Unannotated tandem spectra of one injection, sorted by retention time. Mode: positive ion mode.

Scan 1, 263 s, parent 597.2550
high (over 30%): m/z 118.087; 126.128; 137.061; 151.077; 187.087; 188.082; 207.074; 210.150; 281.169; 285.237; 327.135; 327.152; 329.092; 340.257; 341.245; 352.057; 355.230; 371.719; 373.158; 375.058; 426.156; 452.254; 454.310; 454.327; 455.547; 471.364; 480.207; 518.234; 553.118; 580.193; 580.419; 581.223; 581.391
mid (10 to 30%): m/z 436.312; 441.133; 581.408

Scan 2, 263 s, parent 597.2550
high (over 30%): m/z 112.116; 118.087; 227.195; 280.014; 311.205; 322.255; 327.145; 355.228; 399.178; 433.697; 454.326; 525.097; 551.219; 580.371; 580.422; 581.406
mid (10 to 30%): m/z 155.128; 174.044; 243.171; 266.035; 299.115; 311.184; 340.260; 366.449; 374.124; 391.093; 433.216; 453.349; 467.344; 484.949; 505.803; 539.274; 539.364; 563.382; 569.642; 589.186

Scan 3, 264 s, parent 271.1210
high (over 30%): m/z 95.058; 98.090; 108.087; 109.102; 110.977; 119.071; 125.069; 126.061; 128.983; 133.079; 135.058; 143.095; 145.095; 146.061; 148.092; 157.028; 160.050; 161.974; 162.058; 169.081; 170.051; 175.074; 175.114; 185.118; 188.077; 189.009; 189.103; 190.027; 193.073; 197.065; 197.100; 199.163; 212.106; 226.083; 253.133; 256.075

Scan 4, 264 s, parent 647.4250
high (over 30%): m/z 295.080; 318.136; 332.156; 523.249; 630.252; 631.351
mid (10 to 30%): m/z 89.057; 99.044; 100.109; 111.050; 125.065; 127.083; 136.082; 172.126; 177.114; 190.124; 196.144; 218.149; 225.112; 253.086; 261.135; 262.145; 275.105; 299.152; 363.088; 391.242; 418.111; 475.884; 487.689; 499.277; 549.191; 580.670; 586.257; 604.401; 617.775; 636.960

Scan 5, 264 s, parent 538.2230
high (over 30%): m/z 120.088; 140.072; 157.052; 163.115; 166.127; 170.114; 178.094; 187.074; 197.120; 207.065; 242.189; 257.718; 279.091; 350.962; 361.655; 363.189; 414.730; 417.116; 426.197; 451.237; 480.161; 499.789; 530.221; 538.221
mid (10 to 30%): m/z 141.047; 171.168; 179.092; 213.009; 248.074; 271.098; 274.077; 277.091; 327.084; 439.135; 517.572; 521.248

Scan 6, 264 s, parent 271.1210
high (over 30%): m/z 72.081; 77.039; 83.085; 84.092; 98.096; 99.003; 105.070; 123.987; 128.049; 131.061; 132.085; 133.100; 137.885; 144.053; 144.081; 146.018; 155.014; 166.082; 169.037; 169.068; 169.083; 173.047; 173.136; 183.091; 184.005; 186.095; 189.007; 189.101; 189.111; 190.084; 190.123; 200.076; 214.165; 225.090; 256.068; 260.054

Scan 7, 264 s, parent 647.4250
high (over 30%): m/z 133.087; 175.106; 495.257; 631.352
mid (10 to 30%): m/z 89.062; 97.036; 111.042; 129.059; 168.145; 216.971; 218.112; 247.095; 258.999; 305.158; 319.139; 347.358; 349.174; 349.188; 354.787; 369.198; 375.201; 421.048; 433.263; 443.220; 469.229; 483.152; 568.360; 601.082; 616.143; 629.130; 629.320; 630.212; 631.299
low (up to 10%): m/z 55.057; 238.098; 352.198

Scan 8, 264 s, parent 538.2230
high (over 30%): m/z 111.043; 149.018; 149.030; 159.079; 166.137; 179.130; 184.084; 187.078; 189.072; 214.200; 220.083; 227.088; 227.186; 231.078; 252.107; 265.114; 271.097; 287.106; 291.069; 307.193; 317.929; 335.675; 338.076; 347.195; 350.690; 351.088; 386.106; 387.167; 387.925; 405.224; 409.209; 431.087; 460.303; 494.271; 520.257; 528.841

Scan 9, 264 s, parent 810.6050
high (over 30%): m/z 810.609
low (up to 10%): m/z 80.053; 175.071; 213.129; 271.114; 314.263; 344.153; 351.278; 363.072; 435.113; 440.966; 453.754; 455.192; 471.115; 472.242; 481.170; 481.322; 487.130; 538.785; 539.916; 604.453; 610.246; 619.076; 661.300; 664.348; 680.959; 691.097; 720.069; 730.705; 746.728; 765.048; 792.277; 792.630; 793.355; 796.813; 804.738

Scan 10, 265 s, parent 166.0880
high (over 30%): m/z 84.957; 84.962; 133.017
mid (10 to 30%): m/z 77.041; 91.053; 115.003
low (up to 10%): m/z 58.026; 67.058; 69.075; 73.046; 77.046; 80.051; 82.038; 82.066; 84.935; 93.071; 94.074; 95.083; 97.060; 103.053; 108.056; 119.061; 121.062; 121.068; 122.103; 124.089; 131.090

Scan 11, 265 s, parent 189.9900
high (over 30%): m/z 115.055; 117.071; 133.012; 133.022
mid (10 to 30%): m/z 91.055; 121.095; 134.016
low (up to 10%): m/z 66.023; 80.049; 84.010; 84.962; 91.064; 93.069; 100.994; 104.051; 105.074; 108.948; 109.065; 113.951; 114.982; 115.006; 116.065; 117.984; 119.076; 120.090; 134.100; 143.047; 145.047; 145.067; 145.099; 146.097; 147.098; 148.112; 150.048; 157.081; 160.111

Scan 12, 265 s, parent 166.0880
high (over 30%): m/z 84.957; 84.965
mid (10 to 30%): m/z 91.056; 140.057
low (up to 10%): m/z 65.036; 65.040; 67.056; 70.069; 73.053; 77.038; 77.043; 79.056; 80.069; 81.068; 83.064; 91.062; 94.030; 94.064; 103.002; 103.041; 103.046; 103.055; 115.010; 121.062; 121.094; 122.015; 123.028; 124.089; 125.095; 131.084; 133.010; 133.018; 138.133; 148.118; 150.131; 164.059

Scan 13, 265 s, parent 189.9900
high (over 30%): m/z 115.059; 117.069; 117.076; 133.014; 134.018
mid (10 to 30%): m/z 91.053; 103.054; 105.072; 130.065; 144.049; 145.063
low (up to 10%): m/z 75.028; 77.038; 79.053; 80.949; 82.070; 93.044; 94.069; 106.938; 107.057; 107.960; 116.010; 117.050; 118.072; 125.059; 126.054; 131.071; 132.082; 132.091; 133.134; 134.094; 136.041; 149.043; 152.060; 160.105; 174.041

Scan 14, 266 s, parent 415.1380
high (over 30%): m/z 209.051; 227.061
mid (10 to 30%): m/z 227.072
low (up to 10%): m/z 89.059; 121.066; 133.086; 133.099; 177.114; 187.142; 214.141; 245.095; 246.120; 269.120; 273.097; 285.042; 303.719; 315.135; 334.082; 334.188; 357.203; 375.227; 380.112; 384.978; 413.151

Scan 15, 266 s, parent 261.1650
high (over 30%): m/z 97.040; 132.080; 139.007; 179.115; 188.147; 191.083
mid (10 to 30%): m/z 84.084; 97.047; 106.070; 108.093; 115.053; 132.088; 134.096; 137.095; 145.064; 150.052; 151.143; 155.068; 159.079; 161.103; 163.073; 165.984; 177.132; 178.092; 179.127; 179.910; 180.093; 180.125; 181.881; 188.136; 189.148; 189.158; 190.171; 192.100; 202.039; 205.112

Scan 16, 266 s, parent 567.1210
high (over 30%): m/z 227.064; 228.077; 263.024; 318.043; 343.075; 379.043; 427.131; 451.120
mid (10 to 30%): m/z 154.956; 201.134; 205.135; 227.051; 229.058; 231.068; 240.088; 245.132; 267.062; 277.005; 298.130; 309.138; 313.128; 361.045; 379.027; 379.058; 389.066; 439.078; 442.159; 478.220; 483.141; 497.115; 498.732; 505.143; 507.301; 548.089; 549.204; 549.370

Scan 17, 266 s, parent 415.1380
high (over 30%): m/z 227.060
mid (10 to 30%): m/z 209.045
low (up to 10%): m/z 89.062; 89.068; 99.083; 105.093; 120.074; 127.073; 133.087; 173.109; 191.037; 209.054; 213.195; 228.058; 228.067; 228.186; 248.894; 259.084; 261.980; 261.992; 267.154; 288.192; 333.144; 344.137; 351.748; 367.098; 398.198

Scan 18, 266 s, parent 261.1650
high (over 30%): m/z 97.042; 132.085; 167.063; 189.162
mid (10 to 30%): m/z 81.073; 91.058; 95.022; 109.107; 118.067; 121.032; 121.071; 127.060; 131.044; 132.078; 139.009; 143.055; 145.083; 146.078; 154.076; 158.076; 164.135; 171.091; 174.129; 175.128; 176.972; 184.054; 188.144; 190.149; 200.138; 202.172; 205.079; 205.103; 217.083; 218.030; 228.044; 246.087

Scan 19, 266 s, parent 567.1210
high (over 30%): m/z 125.064; 132.041; 147.043; 183.082; 187.057; 199.024; 207.057; 227.060; 247.087; 279.099; 320.085; 340.145; 343.073; 347.080; 426.051; 430.201; 437.084; 454.284; 455.230; 482.079; 550.162; 550.220; 550.259; 550.375; 559.293
mid (10 to 30%): m/z 231.029; 263.017; 270.198; 293.066; 304.090; 306.203; 343.088; 381.144; 449.145; 508.134; 523.187

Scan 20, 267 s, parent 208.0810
high (over 30%): m/z 84.960
mid (10 to 30%): m/z 84.968; 165.068; 193.089
low (up to 10%): m/z 105.075; 131.051; 149.031; 152.066; 165.080; 193.102; 206.098

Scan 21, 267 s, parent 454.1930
high (over 30%): m/z 184.074
mid (10 to 30%): m/z 104.103; 104.112; 184.088; 355.108; 406.194
low (up to 10%): m/z 93.074; 100.072; 146.982; 149.027; 196.140; 206.091; 208.067; 208.150; 218.029; 227.056; 240.104; 243.019; 253.139; 254.126; 269.162; 294.216; 303.107; 324.062; 335.177; 338.130; 375.267; 393.229; 396.151; 409.173; 418.301; 418.321; 430.157; 433.216; 436.262; 437.159

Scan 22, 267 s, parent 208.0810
high (over 30%): m/z 84.961
mid (10 to 30%): m/z 193.092
low (up to 10%): m/z 152.068; 180.080; 194.096; 205.095

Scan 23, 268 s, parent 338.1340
high (over 30%): m/z 89.058; 113.080; 127.077; 130.072; 145.030; 149.024; 159.012; 159.022; 177.058; 178.030; 217.075; 233.114; 241.145; 255.067; 256.098; 257.106; 275.107; 320.147; 320.160; 321.116; 338.132
mid (10 to 30%): m/z 97.069; 99.045; 113.119; 143.086; 148.038; 155.063; 190.140; 217.096; 221.062; 223.106; 234.146; 277.147; 278.231; 298.199; 309.153

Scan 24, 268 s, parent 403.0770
high (over 30%): m/z 313.083; 343.085; 367.081
mid (10 to 30%): m/z 175.023; 179.080; 275.973; 283.060; 297.074; 314.079; 325.074; 337.066; 337.079; 368.084; 368.098; 385.094; 385.110
low (up to 10%): m/z 112.109; 121.068; 137.071; 180.068; 189.169; 207.068; 218.085; 220.051; 237.024; 241.041; 276.021; 283.080; 284.070; 301.032; 309.687; 313.063; 316.655; 322.091; 349.068; 386.098

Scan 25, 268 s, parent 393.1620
high (over 30%): m/z 60.045; 103.052; 112.089; 123.044; 129.008; 139.080; 159.013; 175.046; 178.160; 190.087; 194.159; 215.055; 221.072; 226.140; 229.106; 231.139; 237.161; 237.744; 256.212; 263.147; 274.088; 274.123; 276.169; 278.178; 291.933; 292.136; 301.138; 302.105; 311.149; 330.223; 347.140; 347.152; 352.201; 364.201; 375.171; 375.189

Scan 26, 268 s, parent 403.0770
high (over 30%): m/z 313.069; 337.076; 367.082; 367.095; 385.098
mid (10 to 30%): m/z 231.033; 263.043; 281.021; 283.058; 325.082; 337.064; 353.124; 367.277; 368.077; 368.093
low (up to 10%): m/z 115.012; 115.097; 154.135; 180.033; 189.069; 221.138; 229.047; 237.101; 284.188; 286.117; 303.144; 319.668; 321.092; 343.091; 344.103; 347.052; 349.062; 349.075; 357.169; 368.191; 386.102

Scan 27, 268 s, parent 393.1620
high (over 30%): m/z 112.113; 129.101; 151.006; 176.128; 177.087; 179.063; 190.126; 204.102; 223.048; 237.160; 252.146; 261.170; 263.094; 276.118; 296.118; 302.233; 312.076; 323.231; 329.101; 375.170; 375.193; 375.214; 375.229; 385.168; 393.165
mid (10 to 30%): m/z 132.061; 140.093; 148.016; 162.073; 194.092; 266.075; 274.111; 282.130; 316.967; 333.179; 335.124

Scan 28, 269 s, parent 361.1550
high (over 30%): m/z 114.093; 149.025; 207.062; 207.073; 224.073; 279.135; 289.159; 303.166; 303.184; 315.190; 321.140
mid (10 to 30%): m/z 121.067; 121.072; 121.090; 138.105; 141.056; 151.058; 155.088; 164.119; 165.103; 167.037; 185.072; 198.025; 232.031; 253.080; 262.138; 270.143; 279.178; 284.236; 285.040; 289.173; 290.166; 290.178; 314.127; 329.104; 344.138

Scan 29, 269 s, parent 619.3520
high (over 30%): m/z 103.036; 116.083; 171.092; 178.127; 203.080; 209.078; 227.126; 232.162; 258.158; 305.090; 308.149; 316.101; 324.110; 340.099; 340.812; 352.062; 355.122; 360.053; 375.115; 380.655; 405.167; 411.209; 416.060; 428.259; 439.712; 440.133; 453.123; 467.788; 487.684; 561.213; 561.286; 575.317; 596.902; 597.386; 601.102; 602.269

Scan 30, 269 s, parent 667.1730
high (over 30%): m/z 113.060; 178.129; 214.968; 231.108; 296.228; 329.080; 329.103; 338.123; 351.182; 361.101; 362.082; 439.143; 452.044; 468.181; 470.115; 478.228; 529.169; 550.780; 551.315; 557.270; 557.647; 575.134; 593.001; 601.326; 604.209; 618.266; 634.171; 635.044; 642.774; 644.729; 649.271; 650.263; 658.726
mid (10 to 30%): m/z 164.107; 271.092; 357.127

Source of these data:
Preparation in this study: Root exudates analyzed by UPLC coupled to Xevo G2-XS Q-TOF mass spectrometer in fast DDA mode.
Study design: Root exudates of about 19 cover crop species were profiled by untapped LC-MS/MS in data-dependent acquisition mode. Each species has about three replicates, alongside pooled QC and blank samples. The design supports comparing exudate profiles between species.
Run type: pooled QC
Project: CoverCrop RootExudates LCMS/MS DDA
Keywords: cover crops
Repository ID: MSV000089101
